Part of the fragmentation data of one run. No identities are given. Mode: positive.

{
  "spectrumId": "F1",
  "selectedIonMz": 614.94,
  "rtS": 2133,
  "peak_mz": [325.16, 370.01, 547.09, 556.27, 558.24, 571.57, 580.16, 587.87, 604.30, 605.18],
  "y": [163, 159, 486, 1000, 79, 63, 147, 50, 47, 186]
}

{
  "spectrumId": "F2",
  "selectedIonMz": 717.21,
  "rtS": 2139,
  "peak_mz": [608.14, 626.11, 639.23, 639.92, 644.16, 657.25, 658.22, 659.26, 663.18, 681.13],
  "y": [97, 110, 407, 49, 520, 1000, 480, 697, 59, 347]
}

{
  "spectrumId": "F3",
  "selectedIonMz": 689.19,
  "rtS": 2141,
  "peak_mz": [318.26, 526.41, 617.22, 621.36, 624.59, 630.10, 634.58, 647.34, 671.38, 674.19],
  "y": [521, 641, 262, 361, 550, 1000, 330, 655, 372, 684]
}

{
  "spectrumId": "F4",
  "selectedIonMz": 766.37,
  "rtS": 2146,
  "peak_mz": [268.71, 270.24, 693.12, 711.26, 718.12, 719.97, 727.06, 729.60, 735.84, 764.85],
  "y": [508, 325, 476, 294, 931, 1000, 532, 401, 531, 314]
}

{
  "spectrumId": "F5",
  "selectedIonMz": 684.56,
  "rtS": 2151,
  "peak_mz": [296.24, 316.57, 476.02, 556.25, 604.21, 609.34, 612.15, 624.03, 638.74, 663.83],
  "y": [778, 365, 1000, 319, 285, 376, 285, 544, 749, 800]
}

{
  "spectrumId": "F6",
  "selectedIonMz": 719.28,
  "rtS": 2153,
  "peak_mz": [640.25, 641.20, 645.14, 646.14, 658.20, 659.25, 660.32, 661.26, 682.04, 683.19],
  "y": [243, 331, 278, 594, 223, 1000, 718, 914, 312, 517]
}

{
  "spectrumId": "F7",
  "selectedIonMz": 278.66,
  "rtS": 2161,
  "peak_mz": [148.81, 149.46, 166.51, 180.61, 204.48, 250.59, 252.59, 263.39, 264.65, 270.57],
  "y": [273, 244, 233, 62, 1000, 56, 153, 223, 110, 93]
}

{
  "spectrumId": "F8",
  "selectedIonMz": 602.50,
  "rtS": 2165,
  "peak_mz": [258.83, 435.35, 482.61, 545.41, 554.15, 558.89, 570.42, 595.87, 599.95, 602.28],
  "y": [94, 205, 157, 150, 138, 77, 88, 170, 78, 1000]
}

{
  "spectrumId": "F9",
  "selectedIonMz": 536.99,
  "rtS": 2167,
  "peak_mz": [311.72, 373.82, 445.68, 469.36, 471.00, 474.68, 478.72, 491.04, 494.29, 537.27],
  "y": [644, 684, 646, 454, 842, 623, 1000, 825, 998, 816]
}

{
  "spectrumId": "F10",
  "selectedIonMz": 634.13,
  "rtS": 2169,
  "peak_mz": [242.74, 341.00, 386.51, 401.55, 561.92, 574.97, 604.45, 612.41, 617.12, 632.53],
  "y": [836, 1000, 807, 851, 671, 811, 485, 642, 443, 712]
}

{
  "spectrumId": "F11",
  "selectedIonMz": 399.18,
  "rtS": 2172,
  "peak_mz": [198.77, 298.17, 298.91, 300.09, 301.58, 328.11, 370.89, 380.78, 381.52],
  "y": [244, 56, 1000, 58, 41, 49, 85, 66, 126]
}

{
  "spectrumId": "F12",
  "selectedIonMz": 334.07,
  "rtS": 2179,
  "peak_mz": [118.67, 241.25, 280.88, 296.53, 298.79, 312.26, 316.76, 319.80],
  "y": [48, 64, 116, 60, 333, 75, 1000, 64]
}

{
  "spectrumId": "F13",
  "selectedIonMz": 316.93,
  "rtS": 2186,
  "peak_mz": [115.76, 235.34, 236.09, 236.97, 268.11, 281.01, 284.30, 298.68, 310.28, 312.93],
  "y": [98, 72, 203, 133, 63, 172, 67, 1000, 84, 179]
}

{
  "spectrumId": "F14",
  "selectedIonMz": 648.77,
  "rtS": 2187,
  "peak_mz": [198.90, 334.13, 356.10, 372.78, 431.99, 492.03, 566.97, 601.03, 616.92, 640.89],
  "y": [1000, 358, 347, 416, 417, 582, 451, 442, 435, 452]
}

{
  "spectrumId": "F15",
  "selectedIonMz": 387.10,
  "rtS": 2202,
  "peak_mz": [259.02, 275.95, 276.85, 316.96, 318.43, 349.15, 369.12, 371.38, 372.57, 385.17],
  "y": [392, 275, 253, 253, 327, 330, 658, 594, 1000, 289]
}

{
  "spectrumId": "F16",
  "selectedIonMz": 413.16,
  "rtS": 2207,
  "peak_mz": [170.13, 170.97, 188.41, 300.92, 301.96, 383.63, 393.09, 393.84, 395.00, 404.54],
  "y": [131, 84, 249, 1000, 146, 96, 170, 158, 111, 124]
}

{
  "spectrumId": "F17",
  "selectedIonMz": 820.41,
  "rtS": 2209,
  "peak_mz": [402.09, 500.05, 508.95, 531.17, 651.37, 675.34, 689.04, 701.03, 787.84, 802.28],
  "y": [1000, 367, 332, 564, 321, 307, 500, 372, 325, 416]
}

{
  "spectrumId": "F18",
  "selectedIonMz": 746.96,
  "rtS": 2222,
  "peak_mz": [245.79, 448.71, 573.01, 609.43, 619.16, 687.15, 710.29, 711.48, 725.86, 729.09],
  "y": [102, 43, 51, 45, 49, 1000, 49, 78, 100, 499]
}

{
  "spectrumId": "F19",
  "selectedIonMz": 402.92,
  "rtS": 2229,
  "peak_mz": [156.74, 212.55, 216.75, 258.65, 268.64, 272.71, 328.69, 360.74],
  "y": [44, 156, 78, 50, 134, 406, 1000, 256]
}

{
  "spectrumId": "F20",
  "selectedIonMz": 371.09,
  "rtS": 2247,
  "peak_mz": [262.90, 267.47, 268.13, 298.20, 325.17, 327.87, 331.84, 352.18, 353.28, 369.14],
  "y": [80, 50, 1000, 90, 146, 60, 63, 48, 74, 62]
}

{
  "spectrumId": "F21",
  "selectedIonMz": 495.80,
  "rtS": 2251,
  "peak_mz": [270.84, 362.55, 400.21, 412.94, 420.54, 449.98, 459.60, 462.05, 476.48, 487.55],
  "y": [694, 316, 596, 264, 333, 265, 354, 262, 297, 1000]
}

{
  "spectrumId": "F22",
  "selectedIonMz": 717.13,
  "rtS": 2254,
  "peak_mz": [448.96, 471.89, 567.99, 639.27, 657.25, 658.38, 671.89, 680.83, 698.19, 699.39],
  "y": [285, 284, 191, 199, 1000, 359, 256, 893, 243, 247]
}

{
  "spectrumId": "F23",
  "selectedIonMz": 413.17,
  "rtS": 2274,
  "peak_mz": [230.89, 248.33, 262.49, 274.29, 288.35, 300.96, 302.00, 384.43, 394.92, 400.46],
  "y": [84, 75, 107, 116, 76, 1000, 174, 102, 75, 74]
}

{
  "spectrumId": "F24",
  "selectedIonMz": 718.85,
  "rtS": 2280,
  "peak_mz": [329.64, 572.41, 627.26, 628.03, 640.10, 645.20, 659.37, 682.23, 683.27, 685.83],
  "y": [210, 402, 234, 368, 307, 1000, 203, 435, 269, 290]
}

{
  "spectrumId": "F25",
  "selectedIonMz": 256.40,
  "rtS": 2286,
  "peak_mz": [172.56, 180.96, 182.63, 188.68, 190.69, 210.04, 221.76, 238.88, 246.96, 256.27],
  "y": [272, 179, 204, 332, 472, 192, 174, 1000, 350, 297]
}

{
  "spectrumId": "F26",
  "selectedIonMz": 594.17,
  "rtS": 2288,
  "peak_mz": [396.19, 480.86, 481.64, 523.09, 563.70, 577.20, 594.49],
  "y": [405, 82, 114, 709, 78, 1000, 511]
}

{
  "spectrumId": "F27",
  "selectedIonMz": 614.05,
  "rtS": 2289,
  "peak_mz": [255.95, 354.29, 386.78, 411.90, 414.77, 445.60, 507.87, 518.18, 533.86, 591.64],
  "y": [278, 861, 307, 246, 217, 1000, 523, 243, 353, 240]
}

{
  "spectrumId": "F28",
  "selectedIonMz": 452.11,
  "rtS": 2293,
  "peak_mz": [272.70, 358.51, 359.63, 363.63, 364.31, 387.96, 406.32, 419.82, 427.13, 433.35],
  "y": [509, 337, 751, 481, 1000, 839, 751, 680, 886, 813]
}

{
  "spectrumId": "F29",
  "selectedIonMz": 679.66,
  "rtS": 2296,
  "peak_mz": [215.31, 291.31, 334.94, 353.88, 491.53, 518.07, 598.11, 650.37, 651.55, 662.22],
  "y": [62, 214, 133, 96, 145, 125, 65, 147, 111, 1000]
}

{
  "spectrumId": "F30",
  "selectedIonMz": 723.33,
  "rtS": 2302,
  "peak_mz": [220.93, 234.90, 291.11, 334.60, 379.03, 484.92, 578.97, 704.58, 705.29, 706.09],
  "y": [144, 83, 283, 110, 73, 99, 71, 118, 1000, 117]
}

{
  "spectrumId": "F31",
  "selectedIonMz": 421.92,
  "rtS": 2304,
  "peak_mz": [246.67, 292.90, 315.19, 359.09, 367.84, 389.91, 391.92, 404.84, 413.08],
  "y": [812, 159, 457, 66, 451, 531, 521, 373, 1000]
}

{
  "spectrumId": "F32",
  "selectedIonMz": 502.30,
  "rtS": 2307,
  "peak_mz": [290.89, 358.89, 430.64, 441.10, 485.02],
  "y": [60, 197, 83, 115, 1000]
}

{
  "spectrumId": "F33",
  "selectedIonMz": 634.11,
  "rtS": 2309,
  "peak_mz": [190.84, 246.23, 290.67, 334.88, 352.81, 386.84, 397.26, 491.08, 573.06, 617.10],
  "y": [77, 70, 209, 151, 88, 61, 67, 87, 95, 1000]
}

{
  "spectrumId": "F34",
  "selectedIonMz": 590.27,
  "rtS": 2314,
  "peak_mz": [279.07, 290.84, 314.84, 316.94, 340.44, 444.70, 447.00, 477.84, 572.67, 573.30],
  "y": [119, 180, 120, 116, 128, 209, 143, 137, 524, 1000]
}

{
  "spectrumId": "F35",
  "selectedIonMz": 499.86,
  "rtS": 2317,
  "peak_mz": [218.61, 262.38, 268.56, 274.96, 276.66, 300.55, 307.63, 368.82, 456.34, 482.36],
  "y": [312, 403, 272, 332, 339, 474, 478, 286, 440, 1000]
}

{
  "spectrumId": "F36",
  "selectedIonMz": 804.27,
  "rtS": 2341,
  "peak_mz": [413.10, 462.72, 479.28, 576.74, 601.65, 621.23, 666.23, 719.14, 727.31, 785.38],
  "y": [1000, 80, 69, 114, 135, 84, 220, 92, 97, 90]
}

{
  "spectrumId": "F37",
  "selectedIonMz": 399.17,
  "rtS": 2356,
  "peak_mz": [231.05, 296.22, 298.59, 329.40, 350.85, 374.70, 381.02, 385.99, 397.53, 399.46],
  "y": [61, 1000, 94, 101, 142, 64, 124, 81, 68, 66]
}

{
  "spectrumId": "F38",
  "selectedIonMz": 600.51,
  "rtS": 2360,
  "peak_mz": [220.40, 264.89, 401.06, 415.16, 495.06, 533.19, 554.63, 564.95, 583.18, 598.71],
  "y": [327, 228, 114, 103, 222, 100, 185, 487, 1000, 150]
}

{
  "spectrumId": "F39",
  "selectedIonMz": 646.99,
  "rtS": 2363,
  "peak_mz": [333.39, 451.63, 500.24, 519.87, 532.92, 538.12, 550.13, 603.05, 629.39, 639.83],
  "y": [430, 812, 644, 526, 810, 764, 388, 466, 1000, 574]
}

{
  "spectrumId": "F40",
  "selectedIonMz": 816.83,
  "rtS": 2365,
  "peak_mz": [411.09, 579.06, 598.69, 640.95, 691.49, 731.94, 745.04, 783.98, 785.11, 816.61],
  "y": [592, 348, 485, 645, 987, 386, 886, 1000, 393, 817]
}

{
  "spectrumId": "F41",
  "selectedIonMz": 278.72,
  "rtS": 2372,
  "peak_mz": [106.82, 148.96, 150.80, 151.48, 164.89, 165.98, 166.80, 204.51, 245.12, 278.78],
  "y": [78, 74, 86, 66, 110, 1000, 404, 139, 51, 153]
}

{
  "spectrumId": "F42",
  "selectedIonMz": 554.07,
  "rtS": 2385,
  "peak_mz": [254.99, 286.58, 303.84, 370.81, 439.09, 441.78, 456.79, 511.42, 516.01, 535.61],
  "y": [335, 348, 311, 1000, 262, 234, 356, 372, 450, 227]
}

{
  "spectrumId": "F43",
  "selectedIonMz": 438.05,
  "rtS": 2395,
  "peak_mz": [148.86, 238.88, 274.07, 278.63, 374.54, 391.90, 392.98, 408.47, 420.99, 426.99],
  "y": [63, 582, 51, 60, 59, 87, 62, 145, 1000, 60]
}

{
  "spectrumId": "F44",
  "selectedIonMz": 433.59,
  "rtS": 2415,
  "peak_mz": [172.94, 303.93, 320.15, 357.13, 379.03, 381.47, 387.72, 406.08, 407.47, 431.03],
  "y": [402, 240, 284, 225, 376, 349, 349, 270, 1000, 209]
}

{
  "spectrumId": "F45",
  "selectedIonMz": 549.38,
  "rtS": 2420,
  "peak_mz": [352.98, 385.30, 410.41, 415.70, 416.94, 437.21, 442.97, 461.38, 526.82, 528.64],
  "y": [679, 468, 1000, 727, 938, 448, 879, 885, 431, 481]
}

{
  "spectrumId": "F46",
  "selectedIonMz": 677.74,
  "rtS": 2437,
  "peak_mz": [352.31, 366.92, 469.89, 501.15, 546.15, 565.04, 595.64, 601.42, 603.09, 649.24],
  "y": [226, 160, 166, 156, 508, 1000, 274, 140, 378, 149]
}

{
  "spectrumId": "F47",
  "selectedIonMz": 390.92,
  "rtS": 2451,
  "peak_mz": [148.99, 166.75, 260.48, 278.72],
  "y": [1000, 390, 72, 479]
}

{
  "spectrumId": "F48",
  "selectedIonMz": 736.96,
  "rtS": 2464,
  "peak_mz": [348.19, 422.63, 424.57, 500.05, 511.39, 541.12, 627.64, 647.42, 719.46, 734.62],
  "y": [86, 337, 246, 189, 87, 470, 151, 169, 1000, 83]
}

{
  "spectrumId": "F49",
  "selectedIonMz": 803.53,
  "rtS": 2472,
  "peak_mz": [413.03, 582.59, 612.36, 676.81, 717.51, 729.08, 747.06, 770.72, 772.51, 803.73],
  "y": [1000, 154, 132, 97, 144, 95, 192, 278, 80, 85]
}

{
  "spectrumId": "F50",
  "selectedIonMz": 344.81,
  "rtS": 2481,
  "peak_mz": [241.07, 251.90, 281.05, 298.53, 312.10, 325.93, 330.84],
  "y": [243, 459, 475, 651, 131, 1000, 59]
}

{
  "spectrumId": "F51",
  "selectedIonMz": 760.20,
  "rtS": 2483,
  "peak_mz": [298.61, 336.27, 429.79, 492.03, 525.55, 547.00, 664.26, 673.37, 675.18, 733.30],
  "y": [779, 248, 362, 327, 317, 1000, 262, 212, 210, 250]
}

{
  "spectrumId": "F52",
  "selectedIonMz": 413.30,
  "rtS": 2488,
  "peak_mz": [300.86, 301.90, 304.47, 340.26, 341.74, 357.21, 383.74, 384.69, 396.29, 413.02],
  "y": [1000, 109, 55, 79, 183, 131, 58, 162, 86, 59]
}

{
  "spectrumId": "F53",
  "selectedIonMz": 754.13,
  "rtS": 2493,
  "peak_mz": [289.94, 368.05, 589.34, 642.25, 681.20, 708.48, 710.80, 711.42, 736.39, 740.80],
  "y": [349, 696, 235, 205, 338, 1000, 217, 148, 225, 324]
}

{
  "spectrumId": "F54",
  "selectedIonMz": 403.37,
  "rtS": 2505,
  "peak_mz": [146.68, 177.75, 290.82, 314.02, 366.63, 372.74, 374.56, 378.58, 385.06, 386.63],
  "y": [143, 109, 360, 103, 134, 151, 93, 192, 1000, 116]
}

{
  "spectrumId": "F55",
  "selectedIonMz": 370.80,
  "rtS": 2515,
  "peak_mz": [146.70, 284.66, 354.78],
  "y": [121, 245, 1000]
}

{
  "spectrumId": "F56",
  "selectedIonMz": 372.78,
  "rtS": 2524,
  "peak_mz": [266.87, 269.13, 284.71, 354.37, 355.83, 356.88, 358.21],
  "y": [45, 52, 146, 62, 1000, 332, 59]
}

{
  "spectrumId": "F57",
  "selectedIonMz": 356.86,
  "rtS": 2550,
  "peak_mz": [268.13, 284.47, 285.57, 286.81, 303.62],
  "y": [192, 120, 1000, 318, 51]
}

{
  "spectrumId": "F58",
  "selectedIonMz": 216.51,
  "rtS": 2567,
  "peak_mz": [110.34, 127.18, 129.02, 142.85, 146.78, 157.09, 171.15, 198.20],
  "y": [127, 77, 653, 81, 1000, 98, 315, 385]
}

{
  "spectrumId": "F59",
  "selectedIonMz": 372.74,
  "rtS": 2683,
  "peak_mz": [285.22, 286.54, 355.92, 356.88],
  "y": [252, 125, 1000, 706]
}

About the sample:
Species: Glutamicibacter arilaitensis
Instrument: impact
Medium: 10% liquid cheese curd medium
Treatment: untreated (no desferrioxamine)
Extract: crude extract
Strain: JB182
Setting: small scale culture
Dataset: fractionated extractions JB182 qTOF Fractions D E F
Accession: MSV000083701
